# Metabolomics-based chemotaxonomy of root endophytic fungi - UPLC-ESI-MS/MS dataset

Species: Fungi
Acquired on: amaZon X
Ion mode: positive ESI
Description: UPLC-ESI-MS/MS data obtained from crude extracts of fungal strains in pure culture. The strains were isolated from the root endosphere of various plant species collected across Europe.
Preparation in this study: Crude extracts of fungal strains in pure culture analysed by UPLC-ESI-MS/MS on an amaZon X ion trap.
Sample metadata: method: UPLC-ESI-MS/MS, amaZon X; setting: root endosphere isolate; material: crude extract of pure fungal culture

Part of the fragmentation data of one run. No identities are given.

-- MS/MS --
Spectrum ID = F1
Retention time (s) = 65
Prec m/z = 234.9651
175.094; I=100
173.081; I=65
215.125; I=62
217.135; I=54
189.144; I=29
161.125; I=16
199.150; I=16
159.099; I=12
216.099; I=11
123.112; I=10
157.097; I=9
147.056; I=9
174.085; I=8
187.124; I=8
207.136; I=8
163.050; I=8
176.152; I=8
171.096; I=6
133.131; I=6
119.093; I=6
145.183; I=5
205.153; I=5
191.137; I=4
135.138; I=4
149.100; I=4
137.052; I=4
105.096; I=4
121.117; I=3

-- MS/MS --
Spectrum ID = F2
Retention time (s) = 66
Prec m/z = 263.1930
245.108; I=100
227.096; I=47
199.135; I=47
189.086; I=25
207.068; I=23
243.124; I=21
217.118; I=19
220.028; I=15
177.001; I=14
203.089; I=13
161.097; I=12
185.167; I=12
143.057; I=12
159.038; I=12
157.114; I=12
171.126; I=11
151.056; I=11
147.102; I=9
235.071; I=8
244.164; I=8
163.070; I=8
131.081; I=8
149.072; I=7
133.148; I=7
173.152; I=7
175.063; I=7
145.074; I=6
195.060; I=6

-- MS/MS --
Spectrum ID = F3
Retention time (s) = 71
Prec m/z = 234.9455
175.114; I=100
215.107; I=54
173.104; I=50
217.142; I=39
189.161; I=21
161.098; I=18
187.110; I=15
176.104; I=10
199.132; I=9
147.131; I=8
191.154; I=8
135.151; I=7
123.144; I=6
207.216; I=6
216.148; I=6
119.096; I=5
159.074; I=5
157.144; I=5
121.115; I=5
133.110; I=4
174.091; I=4
151.103; I=4
205.108; I=3
163.040; I=3
111.144; I=3
145.090; I=3
137.119; I=3
149.097; I=3

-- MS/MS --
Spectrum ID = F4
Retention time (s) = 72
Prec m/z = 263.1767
245.141; I=100
227.099; I=61
217.108; I=30
199.128; I=29
189.017; I=28
177.088; I=27
161.124; I=22
207.040; I=21
143.118; I=21
203.128; I=20
163.038; I=20
220.115; I=19
235.016; I=15
159.062; I=14
130.988; I=14
147.080; I=13
105.115; I=13
173.121; I=13
157.123; I=12
209.058; I=12
171.108; I=10
243.069; I=10
121.113; I=10
195.124; I=9
135.131; I=9
201.127; I=9
107.112; I=8
119.094; I=8

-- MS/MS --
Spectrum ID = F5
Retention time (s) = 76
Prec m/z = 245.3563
227.087; I=100
217.131; I=87
209.086; I=58
189.039; I=57
203.058; I=41
199.116; I=40
185.090; I=31
201.121; I=30
173.102; I=27
133.130; I=26
175.100; I=25
157.113; I=24
215.086; I=23
171.126; I=22
225.132; I=20
159.078; I=20
143.102; I=17
177.131; I=16
187.043; I=15
225.954; I=14
179.023; I=14
183.109; I=13
161.090; I=11
216.091; I=10
145.112; I=10
131.112; I=9
176.096; I=8
212.089; I=8

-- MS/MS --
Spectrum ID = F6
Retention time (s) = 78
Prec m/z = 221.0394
111.052; I=100
201.068; I=80
203.120; I=78
200.861; I=77
193.064; I=65
192.059; I=55
151.066; I=48
164.941; I=44
191.090; I=44
172.991; I=42
161.084; I=30
202.063; I=28
163.155; I=26
179.053; I=24
121.071; I=24
149.085; I=23
159.088; I=21
147.172; I=18
197.035; I=17
174.991; I=16
132.990; I=13
117.959; I=13
165.074; I=13
122.077; I=11
162.958; I=11
195.866; I=8
176.926; I=7
107.146; I=7

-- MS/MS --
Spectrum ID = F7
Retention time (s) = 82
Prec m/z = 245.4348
227.115; I=100
217.130; I=71
199.147; I=48
159.086; I=41
209.193; I=39
185.025; I=38
175.119; I=36
171.113; I=33
189.050; I=32
120.104; I=30
157.065; I=22
201.190; I=21
203.067; I=21
143.083; I=14
173.015; I=14
161.095; I=13
187.146; I=12
228.062; I=11
145.140; I=11
183.107; I=11
147.127; I=10
177.049; I=10
121.157; I=9
196.999; I=9
186.173; I=9
119.105; I=7
189.235; I=7
131.029; I=7

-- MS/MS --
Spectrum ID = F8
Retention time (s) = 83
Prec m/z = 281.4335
205.107; I=100
263.071; I=35
220.042; I=19
179.995; I=14
231.073; I=13
206.062; I=12
265.318; I=11
247.207; I=10
264.104; I=6
221.127; I=6
135.095; I=5
181.069; I=5
207.034; I=4
139.114; I=4
163.189; I=4
149.142; I=3
121.115; I=3
219.019; I=3
245.172; I=3
174.070; I=3
262.096; I=3
202.898; I=3
235.985; I=3
125.077; I=3
151.018; I=3
235.081; I=2
185.084; I=2
152.098; I=2

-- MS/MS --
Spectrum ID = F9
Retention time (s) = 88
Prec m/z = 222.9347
205.072; I=100
187.065; I=40
163.032; I=27
181.069; I=23
191.040; I=13
177.059; I=9
173.035; I=6
195.046; I=5
111.087; I=4
159.054; I=3
205.990; I=3
203.170; I=3
135.112; I=2
193.029; I=2

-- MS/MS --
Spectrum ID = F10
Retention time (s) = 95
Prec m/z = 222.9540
205.041; I=100
187.077; I=24
181.069; I=23
163.082; I=20
177.074; I=11
191.165; I=5
149.025; I=4
175.019; I=3
173.197; I=3
111.032; I=3
192.979; I=2
179.167; I=2
203.110; I=2

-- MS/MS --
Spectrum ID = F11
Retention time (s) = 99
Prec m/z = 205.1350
187.049; I=100
159.133; I=66
177.092; I=34
144.110; I=30
163.053; I=16
161.022; I=15
131.159; I=10
148.961; I=9
170.928; I=8
173.147; I=8
145.014; I=6
185.053; I=4
147.072; I=4
186.072; I=4
188.990; I=3
160.006; I=2

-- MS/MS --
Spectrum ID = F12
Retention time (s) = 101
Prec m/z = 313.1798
293.206; I=100
293.859; I=89
295.963; I=62
257.204; I=59
107.093; I=50
277.026; I=49
270.741; I=48
267.119; I=48
294.222; I=48
295.322; I=47
250.991; I=46
296.238; I=44
176.960; I=40
173.200; I=39
189.084; I=39
237.125; I=38
282.085; I=37
200.049; I=36
239.125; I=36
240.272; I=35
283.993; I=34
248.022; I=34
253.112; I=34
297.050; I=32
209.053; I=31
109.134; I=29
271.171; I=28
298.916; I=26

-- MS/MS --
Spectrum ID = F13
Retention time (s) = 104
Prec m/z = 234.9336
175.127; I=100
215.137; I=55
173.107; I=40
217.110; I=32
189.145; I=17
176.110; I=12
199.134; I=12
161.077; I=9
157.154; I=8
147.083; I=8
187.124; I=8
159.084; I=6
191.140; I=6
207.182; I=5
205.173; I=5
216.108; I=5
145.127; I=4
163.101; I=4
171.041; I=4
174.130; I=4
123.145; I=4
135.145; I=3
177.085; I=3
133.090; I=3
165.162; I=2
121.062; I=2
149.079; I=2

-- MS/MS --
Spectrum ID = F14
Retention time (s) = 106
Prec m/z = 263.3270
245.107; I=100
227.101; I=75
199.105; I=56
189.063; I=45
217.138; I=41
207.099; I=36
159.073; I=32
177.098; I=30
131.105; I=23
203.163; I=18
243.125; I=18
171.118; I=18
163.068; I=17
161.097; I=17
235.077; I=17
105.070; I=16
149.113; I=16
220.062; I=16
157.098; I=15
173.116; I=15
143.089; I=13
185.093; I=13
175.079; I=12
147.177; I=12
181.085; I=12
119.107; I=10
209.115; I=10
187.078; I=10

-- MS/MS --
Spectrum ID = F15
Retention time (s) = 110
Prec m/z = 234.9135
175.106; I=100
215.112; I=59
173.107; I=40
217.138; I=32
189.136; I=13
187.138; I=11
157.100; I=10
161.080; I=10
199.135; I=9
216.147; I=9
176.100; I=7
163.107; I=6
174.103; I=5
119.162; I=5
147.054; I=5
121.148; I=5
123.104; I=4
191.143; I=4
145.150; I=4
159.095; I=4
135.110; I=4
207.049; I=3
205.037; I=3
131.111; I=3
149.114; I=3
109.111; I=2

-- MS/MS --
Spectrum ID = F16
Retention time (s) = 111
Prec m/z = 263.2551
245.140; I=100
227.143; I=60
199.154; I=42
189.039; I=25
159.072; I=21
235.088; I=20
207.097; I=20
217.135; I=20
171.155; I=18
243.151; I=17
177.084; I=16
163.098; I=15
203.088; I=13
143.068; I=13
145.084; I=13
161.104; I=12
173.064; I=12
157.089; I=11
220.043; I=11
131.132; I=11
149.161; I=10
185.094; I=10
205.015; I=9
175.026; I=9
107.142; I=9
209.044; I=8
218.044; I=8
123.166; I=7

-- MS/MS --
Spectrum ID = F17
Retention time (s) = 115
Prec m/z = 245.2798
227.092; I=100
217.128; I=69
199.141; I=67
189.105; I=47
215.111; I=42
159.117; I=34
185.098; I=33
175.086; I=31
201.074; I=28
173.130; I=21
187.112; I=20
164.985; I=20
203.016; I=20
120.097; I=18
160.979; I=17
225.084; I=17
157.159; I=16
171.135; I=16
143.088; I=15
209.129; I=14
147.055; I=12
183.090; I=11
123.165; I=10
169.014; I=10
229.149; I=9
145.103; I=9
172.164; I=9
194.039; I=8

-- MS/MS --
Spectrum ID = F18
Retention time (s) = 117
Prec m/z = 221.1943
203.184; I=100
204.942; I=75
163.116; I=59
111.001; I=57
200.871; I=56
147.124; I=50
135.084; I=43
132.897; I=38
127.058; I=32
174.959; I=27
139.081; I=26
201.047; I=26
202.047; I=25
164.978; I=23
190.970; I=20
120.990; I=19
176.962; I=17
179.935; I=16
177.174; I=16
205.928; I=15
202.865; I=14
145.193; I=13
149.022; I=13
190.147; I=12
192.085; I=12
178.959; I=11
105.146; I=7
193.051; I=4

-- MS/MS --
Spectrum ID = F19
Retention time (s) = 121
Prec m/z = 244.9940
227.110; I=100
217.120; I=56
199.162; I=52
185.036; I=41
215.060; I=39
171.109; I=35
189.122; I=35
209.107; I=33
157.113; I=29
203.102; I=25
147.111; I=25
120.051; I=24
173.127; I=24
159.074; I=22
143.125; I=20
201.091; I=19
175.111; I=18
131.127; I=15
187.091; I=12
105.117; I=11
119.114; I=11
219.959; I=11
225.063; I=10
177.087; I=10
161.104; I=9
145.048; I=9
215.208; I=9
158.101; I=9

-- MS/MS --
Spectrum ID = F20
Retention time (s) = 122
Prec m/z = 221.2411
203.150; I=100
111.065; I=91
165.084; I=61
163.132; I=57
159.071; I=42
177.087; I=42
202.205; I=39
145.093; I=38
107.144; I=34
191.144; I=34
112.928; I=31
133.178; I=30
120.116; I=28
149.151; I=27
177.967; I=20
192.994; I=17
146.928; I=17
122.116; I=16
200.897; I=16
178.998; I=16
192.089; I=16
201.128; I=13
111.986; I=11
119.162; I=8
123.053; I=8
204.052; I=7
173.116; I=7
134.989; I=7

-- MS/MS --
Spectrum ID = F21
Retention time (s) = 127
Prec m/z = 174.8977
149.929; I=100
158.063; I=89
154.870; I=82
128.115; I=30
130.986; I=8

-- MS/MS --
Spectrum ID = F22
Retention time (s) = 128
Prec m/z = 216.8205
197.082; I=100
182.083; I=52
173.070; I=49
199.147; I=32
187.136; I=25
181.116; I=21
179.022; I=20
155.087; I=15
175.085; I=15
130.959; I=15
157.071; I=13
161.084; I=12
158.208; I=10
105.085; I=9
159.146; I=9
198.083; I=9
200.959; I=7
168.866; I=7
137.028; I=6
154.866; I=5
156.052; I=4
146.866; I=4
186.208; I=4
199.990; I=3
142.176; I=3
196.802; I=3
137.179; I=3

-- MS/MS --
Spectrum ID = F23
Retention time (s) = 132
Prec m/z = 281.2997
205.075; I=100
263.065; I=26
220.056; I=21
247.250; I=17
180.006; I=15
231.034; I=14
206.127; I=11
163.125; I=8
177.160; I=7
135.078; I=6
243.206; I=6
245.154; I=5
244.225; I=5
232.028; I=5
261.187; I=4
236.825; I=4
191.083; I=4
215.194; I=4
153.079; I=4
262.094; I=4
244.959; I=4
174.148; I=4
265.232; I=4
121.096; I=3
148.995; I=3
264.102; I=3
237.061; I=3
179.119; I=3

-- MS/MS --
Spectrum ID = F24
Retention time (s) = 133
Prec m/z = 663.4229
607.323; I=100
551.285; I=57
608.298; I=38
495.263; I=27
552.268; I=22
496.204; I=18
618.918; I=10
645.982; I=7
615.672; I=7
616.889; I=6
598.878; I=6
600.884; I=5
439.175; I=5
615.897; I=5
578.709; I=4
535.118; I=4
553.022; I=4
623.089; I=4
625.242; I=4
644.666; I=4
616.244; I=4
643.768; I=3
601.043; I=3
599.622; I=3
571.744; I=3
533.616; I=3
492.272; I=3
617.710; I=3

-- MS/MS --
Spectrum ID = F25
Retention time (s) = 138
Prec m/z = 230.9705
181.068; I=100
211.067; I=68
213.139; I=56
185.094; I=47
203.048; I=45
135.073; I=39
188.063; I=34
211.975; I=26
186.056; I=21
128.990; I=21
154.996; I=19
188.775; I=19
189.149; I=15
216.084; I=15
161.125; I=15
149.085; I=14
171.090; I=12
179.085; I=12
201.113; I=11
163.177; I=10
182.111; I=10
117.142; I=9
220.991; I=7
195.062; I=7
121.095; I=6
152.086; I=6
127.165; I=5
198.959; I=5

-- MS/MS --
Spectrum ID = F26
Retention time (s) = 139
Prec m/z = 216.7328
199.125; I=100
157.146; I=93
197.164; I=90
172.946; I=58
173.201; I=54
191.991; I=54
198.120; I=45
185.994; I=41
200.055; I=36
170.834; I=27
168.936; I=24
175.141; I=19
187.115; I=19
195.209; I=18
199.242; I=18
143.053; I=18
159.022; I=17
107.115; I=16
154.959; I=16
200.915; I=16
174.834; I=15
132.990; I=14
145.114; I=13
135.134; I=11
170.113; I=9
156.020; I=8
194.151; I=6
215.146; I=5

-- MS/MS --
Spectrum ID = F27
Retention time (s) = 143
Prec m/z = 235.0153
175.110; I=100
215.108; I=59
173.110; I=55
217.117; I=40
189.137; I=28
161.108; I=14
187.126; I=14
199.106; I=11
174.097; I=9
145.130; I=8
176.086; I=8
157.078; I=8
191.160; I=7
159.111; I=7
119.130; I=6
216.160; I=6
147.127; I=6
135.151; I=6
137.130; I=5
163.116; I=5
149.110; I=4
133.038; I=4
121.083; I=4
171.143; I=3
111.082; I=3
205.095; I=3
177.042; I=3
197.117; I=2

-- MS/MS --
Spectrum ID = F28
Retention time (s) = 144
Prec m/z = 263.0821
245.123; I=100
227.105; I=52
217.099; I=46
199.102; I=39
189.072; I=39
177.071; I=33
207.079; I=25
209.138; I=17
161.063; I=17
220.117; I=17
163.102; I=16
171.132; I=14
203.106; I=14
175.056; I=14
201.118; I=14
143.058; I=14
159.102; I=14
145.081; I=14
187.140; I=13
185.090; I=12
157.187; I=12
133.114; I=12
181.148; I=11
173.206; I=10
147.145; I=10
151.137; I=9
203.977; I=9
131.101; I=8

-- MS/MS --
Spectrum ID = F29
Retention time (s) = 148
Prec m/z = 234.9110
175.092; I=100
215.104; I=67
173.109; I=56
217.122; I=29
189.109; I=22
161.158; I=14
123.112; I=12
187.121; I=11
199.137; I=9
176.123; I=9
147.107; I=9
157.069; I=9
216.120; I=8
159.132; I=7
174.105; I=7
207.199; I=6
119.097; I=6
205.086; I=5
121.104; I=5
149.091; I=5
111.144; I=5
145.067; I=5
135.088; I=5
197.121; I=4
191.108; I=4
163.149; I=4
177.144; I=3
131.106; I=2

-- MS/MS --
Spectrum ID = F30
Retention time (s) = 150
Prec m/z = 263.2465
245.061; I=100
227.133; I=70
199.118; I=45
189.081; I=38
207.103; I=36
217.108; I=25
209.111; I=21
177.071; I=19
185.064; I=17
163.145; I=17
161.058; I=17
143.070; I=17
159.064; I=16
107.070; I=15
171.069; I=15
235.041; I=15
203.139; I=14
119.123; I=14
220.034; I=11
133.078; I=11
173.081; I=11
145.118; I=11
149.112; I=10
201.060; I=10
157.156; I=10
205.021; I=9
243.103; I=9
105.088; I=9
